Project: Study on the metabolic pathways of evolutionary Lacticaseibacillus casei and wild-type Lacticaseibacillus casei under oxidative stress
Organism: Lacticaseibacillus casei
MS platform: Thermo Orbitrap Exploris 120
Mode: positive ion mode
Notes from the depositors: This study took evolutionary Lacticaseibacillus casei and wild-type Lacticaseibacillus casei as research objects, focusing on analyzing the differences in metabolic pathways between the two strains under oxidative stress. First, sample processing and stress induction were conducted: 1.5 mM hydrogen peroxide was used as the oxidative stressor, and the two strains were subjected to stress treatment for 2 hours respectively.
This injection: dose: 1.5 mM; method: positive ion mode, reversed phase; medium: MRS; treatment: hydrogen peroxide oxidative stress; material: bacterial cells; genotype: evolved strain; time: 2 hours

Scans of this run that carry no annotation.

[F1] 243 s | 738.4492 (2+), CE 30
155.070; 262,
175.097; 202,
177.112; 1000,
195.122; 124,
199.095; 82,
221.138; 148,
226.934; 110,
239.149; 191,
243.124; 93,
283.177; 229,
287.149; 116,
292.451; 76,
302.239; 60,
327.201; 130,
331.175; 130,
360.189; 64,
371.228; 115,
375.201; 86,
380.863; 58,
415.253; 146,
419.229; 76,
459.279; 98,
776.254; 75

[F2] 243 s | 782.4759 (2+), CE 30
155.071; 229,
157.086; 97,
175.097; 118,
177.112; 1000,
189.408; 83,
195.123; 159,
199.098; 96,
221.139; 168,
239.149; 259,
243.123; 120,
249.031; 81,
256.472; 81,
281.143; 76,
283.175; 304,
287.149; 143,
306.666; 88,
327.201; 169,
419.232; 88,
507.278; 96,
513.891; 98,
568.610; 86

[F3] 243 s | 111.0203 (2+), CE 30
69.994; 59,
78.999; 525,
79.997; 56,
83.997; 71,
88.004; 650,
89.002; 69,
90.507; 904,
91.009; 69,
91.505; 78,
97.009; 47,
99.512; 1000,
100.014; 56,
100.510; 94,
111.020; 469,
115.964; 149,
133.975; 124,
138.980; 105

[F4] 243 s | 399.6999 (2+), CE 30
85.028; 109,
86.097; 43,
89.060; 74,
116.071; 1000,
117.074; 32,
120.081; 74,
133.086; 57,
136.076; 217,
162.092; 67,
233.128; 233,
233.165; 58,
234.132; 31,
261.124; 106,
261.160; 40,
264.124; 41,
275.176; 113,
282.134; 37,
303.170; 105,
311.177; 31,
359.196; 102

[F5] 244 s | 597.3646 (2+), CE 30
131.071; 100,
133.086; 1000,
134.090; 42,
137.060; 91,
151.097; 57,
155.071; 103,
175.097; 79,
177.112; 215,
195.123; 97,
198.721; 33,
199.097; 40,
217.107; 39,
243.122; 40,
244.129; 45,
287.148; 43,
327.198; 40,
875.501; 41

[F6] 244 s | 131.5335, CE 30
78.999; 62,
86.096; 1000,
88.004; 124,
111.020; 239,
112.018; 40

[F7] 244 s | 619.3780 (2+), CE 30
131.070; 51,
133.086; 1000,
137.060; 114,
151.097; 39,
155.070; 116,
175.097; 85,
177.112; 224,
195.123; 71,
199.097; 64,
239.149; 62,
283.176; 62,
287.150; 39,
1214.371; 34

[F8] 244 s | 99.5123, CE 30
55.018; 374,
58.029; 1000,
66.921; 476,
69.034; 974,
72.044; 458,
72.081; 437,
82.065; 613

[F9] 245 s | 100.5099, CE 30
59.060; 1000

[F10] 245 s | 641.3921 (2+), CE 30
133.086; 1000,
134.090; 46,
137.060; 108,
151.097; 34,
155.071; 91,
175.097; 62,
177.112; 177,
178.115; 37,
195.123; 115,
199.097; 65,
215.137; 38,
229.155; 37,
239.149; 80,
243.123; 46,
283.178; 61,
287.147; 38

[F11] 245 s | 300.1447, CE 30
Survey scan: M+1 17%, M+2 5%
106.065; 11,
130.065; 31,
136.076; 10,
282.133; 7,
300.144; 1000

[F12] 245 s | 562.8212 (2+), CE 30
118.086; 221,
120.081; 183,
133.086; 715,
171.149; 454,
177.112; 105,
183.113; 94,
199.109; 362,
199.144; 185,
227.102; 562,
229.119; 177,
229.154; 126,
245.126; 105,
263.139; 150,
265.194; 76,
292.165; 157,
326.173; 91,
342.181; 236,
344.181; 334,
427.270; 104,
455.268; 417,
472.291; 244,
555.327; 85,
566.295; 116,
583.323; 1000,
584.324; 249,
682.398; 115,
809.417; 146,
926.491; 84

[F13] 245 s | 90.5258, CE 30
44.049; 1000

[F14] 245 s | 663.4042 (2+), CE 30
151.097; 195,
155.070; 267,
169.134; 162,
175.363; 113,
177.112; 1000,
181.086; 124,
195.123; 209,
199.096; 126,
217.130; 129,
221.139; 193,
229.155; 367,
239.149; 172,
243.123; 258,
283.176; 306,
304.900; 112,
383.229; 156,
419.778; 129,
437.206; 117,
487.666; 104,
495.267; 691,
551.328; 626,
607.391; 177

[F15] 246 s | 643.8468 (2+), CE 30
195.114; 65,
199.108; 514,
213.160; 164,
217.133; 75,
227.103; 993,
228.106; 90,
229.119; 331,
229.155; 91,
241.155; 123,
245.132; 106,
247.129; 114,
297.181; 119,
314.186; 88,
326.172; 113,
342.181; 565,
343.183; 82,
344.182; 1000,
345.185; 117,
358.210; 76,
427.270; 218,
455.266; 566,
456.268; 108,
472.293; 291,
473.295; 61,
486.275; 99,
555.330; 169,
583.324; 999,
584.327; 242

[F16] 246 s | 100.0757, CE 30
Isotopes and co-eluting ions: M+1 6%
59.060; 5,
100.076; 1000

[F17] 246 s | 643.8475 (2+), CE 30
199.108; 555,
200.111; 103,
213.159; 143,
217.133; 105,
227.103; 1000,
228.106; 204,
229.119; 314,
241.154; 98,
245.131; 111,
247.129; 102,
297.181; 87,
326.172; 92,
342.181; 504,
343.183; 211,
344.182; 805,
345.185; 275,
427.271; 167,
428.273; 103,
455.266; 443,
456.268; 280,
472.291; 202,
473.298; 139,
555.330; 91,
556.333; 125,
583.324; 606,
584.327; 567,
585.332; 131,
927.504; 77

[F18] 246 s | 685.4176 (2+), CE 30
151.096; 168,
153.055; 133,
155.070; 364,
157.086; 174,
175.097; 257,
177.112; 1000,
178.116; 56,
181.087; 95,
195.124; 277,
199.095; 191,
201.111; 173,
221.138; 148,
229.156; 84,
239.149; 276,
243.122; 219,
244.128; 61,
245.134; 62,
269.136; 54,
283.176; 180,
287.149; 126,
327.202; 167,
331.174; 91,
371.228; 60,
375.202; 52,
415.253; 75,
419.227; 71,
459.280; 56,
1331.742; 80

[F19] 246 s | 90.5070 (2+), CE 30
44.049; 1000,
72.081; 37

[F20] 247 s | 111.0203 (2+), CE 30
69.994; 56,
78.999; 535,
79.997; 39,
83.997; 84,
88.004; 596,
89.002; 57,
90.507; 974,
91.009; 58,
91.505; 80,
97.010; 41,
99.512; 1000,
100.014; 68,
100.510; 80,
111.020; 572,
115.964; 167,
133.975; 135,
138.980; 111

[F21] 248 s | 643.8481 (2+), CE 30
177.112; 76,
199.108; 561,
213.160; 115,
217.133; 88,
227.103; 1000,
229.119; 315,
229.155; 207,
241.154; 93,
245.128; 106,
247.129; 128,
297.182; 95,
314.185; 91,
326.172; 99,
342.182; 621,
343.185; 83,
344.182; 945,
345.185; 168,
358.212; 87,
383.228; 110,
427.274; 180,
455.265; 488,
456.266; 131,
472.288; 303,
473.290; 78,
486.269; 149,
555.327; 159,
583.324; 930,
584.325; 223

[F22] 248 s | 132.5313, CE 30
79.997; 39,
86.096; 1000,
87.100; 60,
89.002; 64,
112.018; 144

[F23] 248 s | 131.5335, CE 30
78.999; 82,
86.096; 1000,
88.004; 177,
100.014; 30,
111.020; 367,
112.018; 42

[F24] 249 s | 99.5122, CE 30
43.067; 253,
58.029; 689,
69.034; 1000,
72.044; 417,
83.013; 295

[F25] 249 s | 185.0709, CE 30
70.065; 29,
86.060; 26,
99.969; 120,
116.972; 62,
117.980; 655,
127.975; 107,
139.988; 110,
140.996; 179,
143.959; 136,
157.097; 21,
161.969; 48,
185.071; 1000

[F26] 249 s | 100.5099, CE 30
59.060; 1000

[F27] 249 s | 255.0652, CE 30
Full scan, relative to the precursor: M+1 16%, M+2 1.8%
199.075; 8,
255.065; 1000

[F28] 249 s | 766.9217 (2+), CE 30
169.134; 443,
177.112; 129,
197.129; 108,
199.108; 83,
227.103; 439,
229.119; 123,
244.129; 120,
247.129; 123,
250.281; 71,
266.113; 116,
296.196; 76,
310.141; 262,
342.180; 202,
344.181; 414,
381.212; 402,
409.208; 1000,
410.209; 87,
427.270; 104,
455.264; 239,
472.294; 172,
480.284; 232,
508.276; 302,
555.332; 88,
583.323; 705,
584.332; 185,
682.385; 131,
926.497; 430,
927.498; 192

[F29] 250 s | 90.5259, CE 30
44.049; 1000,
72.081; 36

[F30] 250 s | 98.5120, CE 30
43.018; 265,
56.965; 330,
70.065; 1000,
71.049; 475

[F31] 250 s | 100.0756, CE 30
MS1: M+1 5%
59.060; 7,
100.076; 1000

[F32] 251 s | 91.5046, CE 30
42.034; 380,
44.049; 719,
45.053; 1000

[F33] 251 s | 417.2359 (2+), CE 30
89.060; 124,
120.081; 1000,
121.506; 96,
126.055; 134,
132.102; 726,
141.845; 113,
175.943; 120,
195.113; 118,
215.630; 192,
226.182; 121,
227.328; 108,
241.155; 112,
252.332; 101,
291.362; 134,
320.713; 104,
334.317; 104,
342.182; 413,
343.186; 138,
588.131; 119

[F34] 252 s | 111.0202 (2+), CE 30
69.994; 54,
78.999; 534,
79.997; 46,
83.997; 88,
88.004; 571,
89.002; 47,
90.507; 1000,
91.009; 68,
91.505; 93,
97.010; 40,
99.512; 977,
100.014; 74,
100.510; 82,
111.020; 553,
115.964; 180,
131.533; 34,
133.974; 126,
138.980; 110

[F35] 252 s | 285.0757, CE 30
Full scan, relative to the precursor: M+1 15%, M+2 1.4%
270.052; 17,
285.075; 1000

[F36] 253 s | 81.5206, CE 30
54.034; 1000

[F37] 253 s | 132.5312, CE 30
79.997; 42,
86.096; 1000,
87.100; 59,
89.002; 91,
112.018; 193

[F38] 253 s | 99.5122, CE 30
56.058; 386,
58.029; 792,
69.033; 1000,
72.045; 733,
82.065; 462,
83.050; 399,
83.086; 379

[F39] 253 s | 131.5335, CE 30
42.034; 31,
78.999; 103,
86.096; 1000,
88.004; 195,
100.014; 43,
111.020; 481,
112.018; 50

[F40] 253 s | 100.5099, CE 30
59.060; 1000

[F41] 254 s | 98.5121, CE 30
43.018; 554,
56.965; 776,
57.070; 978,
70.065; 1000,
71.049; 860

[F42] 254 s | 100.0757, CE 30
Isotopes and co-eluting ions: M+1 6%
59.060; 6,
100.076; 1000

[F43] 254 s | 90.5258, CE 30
44.049; 1000,
72.081; 32

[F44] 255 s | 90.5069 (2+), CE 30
44.049; 1000,
72.081; 33

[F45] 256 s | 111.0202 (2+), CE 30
69.994; 58,
78.999; 526,
79.997; 48,
83.997; 89,
88.004; 505,
89.002; 38,
90.507; 1000,
91.009; 60,
91.505; 84,
97.010; 38,
99.512; 909,
100.014; 59,
100.510; 79,
111.020; 502,
115.964; 148,
133.975; 101,
138.980; 102

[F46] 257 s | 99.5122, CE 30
57.070; 870,
58.029; 1000,
69.034; 745,
72.044; 344,
82.065; 527

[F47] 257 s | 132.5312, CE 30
79.997; 60,
86.096; 1000,
87.100; 56,
89.002; 115,
91.009; 34,
100.014; 44,
111.020; 32,
112.018; 256

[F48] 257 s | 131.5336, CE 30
42.034; 40,
78.999; 127,
86.096; 1000,
88.004; 243,
89.002; 33,
91.009; 33,
100.014; 47,
111.020; 671,
112.018; 85,
115.964; 34

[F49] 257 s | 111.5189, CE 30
42.034; 282,
69.994; 89,
70.991; 49,
78.999; 1000,
79.997; 414,
83.997; 237,
84.994; 100,
88.004; 843,
89.002; 304,
91.009; 100,
93.002; 49,
97.010; 42,
98.000; 60,
100.014; 84

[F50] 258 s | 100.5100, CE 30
59.060; 1000,
60.044; 134

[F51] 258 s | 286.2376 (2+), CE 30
62.060; 167,
71.085; 30,
72.081; 41,
81.070; 136,
88.075; 41,
102.091; 854,
103.094; 34,
123.117; 376,
145.050; 125,
236.193; 38,
244.885; 36,
245.881; 42,
270.279; 237,
271.284; 44,
286.237; 222,
388.305; 1000,
389.309; 190,
510.416; 174,
511.413; 45
